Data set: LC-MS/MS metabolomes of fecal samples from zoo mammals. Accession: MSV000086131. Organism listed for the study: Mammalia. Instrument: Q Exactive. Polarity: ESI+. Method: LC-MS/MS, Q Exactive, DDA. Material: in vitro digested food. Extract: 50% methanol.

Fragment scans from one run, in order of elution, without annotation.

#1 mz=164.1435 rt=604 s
122.096 4
123.092 80
124.095 3
164.143 100

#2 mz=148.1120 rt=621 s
64.927 13
105.954 4
123.964 63
124.968 4
148.112 100

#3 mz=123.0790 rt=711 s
79.054 85
83.060 100

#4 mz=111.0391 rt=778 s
72.937 6
77.999 4
87.004 100
88.004 6
96.009 26
97.009 8

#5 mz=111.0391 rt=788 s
56.965 4
70.942 5
70.958 4
72.937 6
77.999 5
87.004 100
88.004 8
88.023 3
90.948 3
96.009 23
97.009 8

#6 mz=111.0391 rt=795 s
56.965 8
60.045 4
70.942 6
70.958 5
72.937 6
77.999 4
87.004 100
88.004 10
88.023 7
89.002 3
96.009 29
97.010 13
97.028 3
98.007 3

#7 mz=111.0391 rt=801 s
56.965 11
60.045 4
70.942 7
70.958 4
72.937 5
79.018 4
87.004 100
88.004 14
88.023 10
96.009 23
97.009 14
97.028 5
98.007 3

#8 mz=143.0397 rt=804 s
56.965 6
60.958 26
70.013 5
78.997 4
79.018 31
84.960 44
88.023 29
97.008 14
102.013 6
102.970 8
113.964 4
118.967 22
120.024 100
120.965 5

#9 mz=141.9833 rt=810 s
58.961 7
59.930 15
60.958 28
72.937 8
79.018 12
88.023 11
97.008 12
100.024 25
113.964 18
118.035 10
118.967 100
120.024 82
131.974 7
141.983 19

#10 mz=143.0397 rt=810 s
59.930 4
60.958 23
78.997 4
79.018 8
84.960 57
88.023 9
97.008 17
102.013 6
102.970 12
113.964 5
118.967 22
120.024 100
120.965 5
120.981 4

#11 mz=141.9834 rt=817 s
59.931 14
60.958 13
72.937 9
97.008 10
100.024 23
100.957 6
101.025 7
113.964 18
116.972 6
118.035 9
118.967 100
120.024 67
131.974 8
141.983 15

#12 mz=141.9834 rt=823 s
59.931 15
60.958 9
72.937 10
90.948 5
97.008 8
100.024 21
101.025 5
113.964 19
116.972 6
118.035 8
118.967 100
120.024 52
131.974 7
141.983 16

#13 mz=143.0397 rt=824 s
59.931 6
60.958 12
84.960 100
97.008 15
102.013 5
102.022 4
102.970 21
113.964 7
118.967 29
119.968 3
120.024 87
120.965 8
120.981 5
125.986 7

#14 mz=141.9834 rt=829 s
59.931 13
60.958 8
72.937 10
90.948 6
97.008 9
100.024 22
100.957 6
113.964 23
116.972 7
118.035 10
118.967 100
120.024 53
131.974 10
141.983 16

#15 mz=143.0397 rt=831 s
60.958 8
79.018 12
84.960 100
88.023 10
97.008 10
102.013 5
102.022 4
102.970 20
113.964 5
118.967 22
120.024 65
120.965 4
120.981 5
125.986 6

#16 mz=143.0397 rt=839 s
84.960 100
97.008 8
102.970 20
113.964 5
118.967 12
120.024 44
120.981 6
125.023 3
125.986 5

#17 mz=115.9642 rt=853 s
55.935 4
56.965 100
57.935 8
70.065 8
72.937 6
74.938 17
92.948 8
97.991 3
115.964 6

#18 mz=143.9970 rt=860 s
71.049 3
84.960 100
99.044 12
102.970 19
120.024 5
120.981 7
121.966 4
122.019 4
125.986 6
126.955 4
127.039 3
143.997 4

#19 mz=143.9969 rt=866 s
71.049 3
84.960 100
99.044 11
102.970 20
120.024 4
120.981 7
121.966 4
122.019 4
125.986 6
126.955 5
127.039 3
143.997 5

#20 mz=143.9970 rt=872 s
71.049 3
84.960 100
99.044 10
102.970 18
120.024 4
120.981 6
121.966 4
122.019 4
125.986 6
127.039 3
143.997 5

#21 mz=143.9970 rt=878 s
84.960 100
99.044 9
102.970 18
120.024 4
120.981 6
122.019 4
125.986 6
126.955 3
143.997 4

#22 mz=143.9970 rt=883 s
84.960 100
99.044 9
102.970 19
120.024 3
120.981 6
121.966 4
122.019 4
125.986 6
126.955 3
143.997 4

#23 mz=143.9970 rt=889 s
84.960 100
99.044 9
102.970 19
120.024 3
120.981 6
121.966 3
122.019 3
125.986 6
126.955 3
143.997 5

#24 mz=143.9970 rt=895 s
84.960 100
99.044 11
102.970 20
120.024 4
120.981 7
121.966 3
122.019 4
125.986 6
126.955 3
143.997 5
